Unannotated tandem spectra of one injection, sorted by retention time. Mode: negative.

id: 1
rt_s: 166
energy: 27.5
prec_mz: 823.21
mz: [383.24, 400.23, 405.16, 422.13, 789.32, 806.20, 807.24]
int: [345, 3369, 1324, 4428, 3188, 9999, 179]

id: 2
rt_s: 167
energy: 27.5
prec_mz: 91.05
mz: [59.05, 71.01, 88.93, 91.02]
int: [645, 909, 582, 9999]

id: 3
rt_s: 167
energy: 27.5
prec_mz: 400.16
mz: [146.07, 190.02, 192.06, 206.93, 383.13]
int: [235, 2185, 9999, 4428, 8246]

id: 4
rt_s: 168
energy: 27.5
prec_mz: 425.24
mz: [126.88, 128.00, 180.13, 208.06, 209.22, 215.00, 216.07, 219.93, 226.07, 227.14, 264.12, 265.20, 288.14, 289.24, 290.22, 308.23, 335.02, 363.24, 364.28, 380.23, 381.22, 382.20, 384.38, 394.16, 406.09, 407.13, 408.15]
int: [1822, 120, 408, 271, 115, 690, 107, 140, 939, 285, 441, 148, 142, 287, 171, 738, 146, 208, 107, 405, 703, 648, 147, 109, 577, 9999, 2264]

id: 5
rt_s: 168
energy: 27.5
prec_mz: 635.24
mz: [329.01, 389.78, 406.00, 411.30, 412.43, 429.22, 430.26, 439.07, 474.09, 500.20, 524.79, 538.63, 560.10, 572.31, 574.31, 586.14, 590.09, 591.27, 592.19, 602.90, 604.78, 607.10, 611.93, 613.08, 616.00, 617.05, 618.55, 619.28]
int: [1677, 1122, 1269, 1942, 1847, 2021, 1267, 1237, 1409, 1422, 1266, 1567, 1533, 1423, 1162, 2433, 3542, 1278, 1531, 4606, 5302, 1783, 3779, 1977, 3037, 9999, 2334, 4755]

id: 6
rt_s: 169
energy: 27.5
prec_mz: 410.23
mz: [127.94, 129.05, 146.03, 219.19, 220.19, 263.10, 264.12, 281.07, 282.13, 348.23, 366.20, 367.36, 390.01, 390.95, 392.15, 393.33]
int: [2118, 146, 150, 1230, 182, 4506, 533, 8339, 720, 278, 795, 141, 117, 155, 9999, 1410]

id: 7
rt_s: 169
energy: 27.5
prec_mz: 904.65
mz: [792.60, 793.54, 794.58, 803.07, 811.70, 838.32, 839.48, 855.57, 864.61, 865.48, 872.56, 873.62, 874.42, 877.78, 881.22, 882.88, 885.38, 886.69, 887.59, 895.63]
int: [168, 159, 120, 123, 115, 124, 114, 163, 1100, 424, 252, 1415, 326, 300, 127, 189, 197, 9999, 2788, 177]

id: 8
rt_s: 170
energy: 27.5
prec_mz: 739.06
mz: [514.14, 515.26, 563.33, 577.56, 605.86, 615.11, 630.42, 637.13, 637.82, 646.10, 665.70, 666.39, 667.44, 674.35, 675.32, 698.86, 699.48, 707.86, 708.56, 710.23, 711.39, 717.01, 717.82, 719.92, 721.11, 722.01, 729.94, 730.57]
int: [189, 480, 258, 114, 151, 266, 146, 756, 125, 1277, 599, 420, 182, 324, 120, 1719, 2057, 6313, 7011, 1172, 535, 1493, 274, 249, 9999, 1777, 4626, 950]

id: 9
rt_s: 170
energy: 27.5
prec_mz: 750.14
mz: [546.31, 563.35, 585.45, 616.95, 626.61, 634.98, 635.91, 648.15, 657.07, 657.87, 666.49, 667.42, 668.49, 685.65, 686.30, 688.30, 706.15, 710.19, 711.08, 719.07, 719.91, 727.83, 728.53, 731.38, 732.32, 732.99, 740.89, 741.97]
int: [272, 584, 269, 557, 521, 1949, 724, 610, 753, 448, 730, 443, 369, 772, 364, 597, 305, 1476, 264, 9999, 2273, 7738, 8754, 2173, 1495, 366, 5864, 235]

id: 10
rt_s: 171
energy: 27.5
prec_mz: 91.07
mz: [58.96, 71.02, 89.14, 91.00]
int: [712, 757, 435, 9999]

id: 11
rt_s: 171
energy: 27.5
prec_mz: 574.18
mz: [352.18, 555.10]
int: [9999, 104]

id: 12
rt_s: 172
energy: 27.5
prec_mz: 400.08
mz: [145.99, 190.05, 191.92, 192.79, 194.08, 195.09, 207.08, 237.17, 241.16, 284.05, 300.21, 324.02, 355.07, 356.20, 357.09, 370.87, 373.10, 381.18, 382.37, 383.06]
int: [188, 1881, 8451, 117, 326, 379, 4187, 120, 109, 133, 608, 124, 253, 195, 140, 116, 113, 388, 1218, 9999]

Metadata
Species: Rattus norvegicus
Mass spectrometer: Thermo Q Exactive Orbitrap
Material: brain tissue
Method: negative mode, reversed phase C18-PFP
Sample: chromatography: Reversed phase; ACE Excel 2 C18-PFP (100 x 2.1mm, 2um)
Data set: Cocaine administration and withdrawal
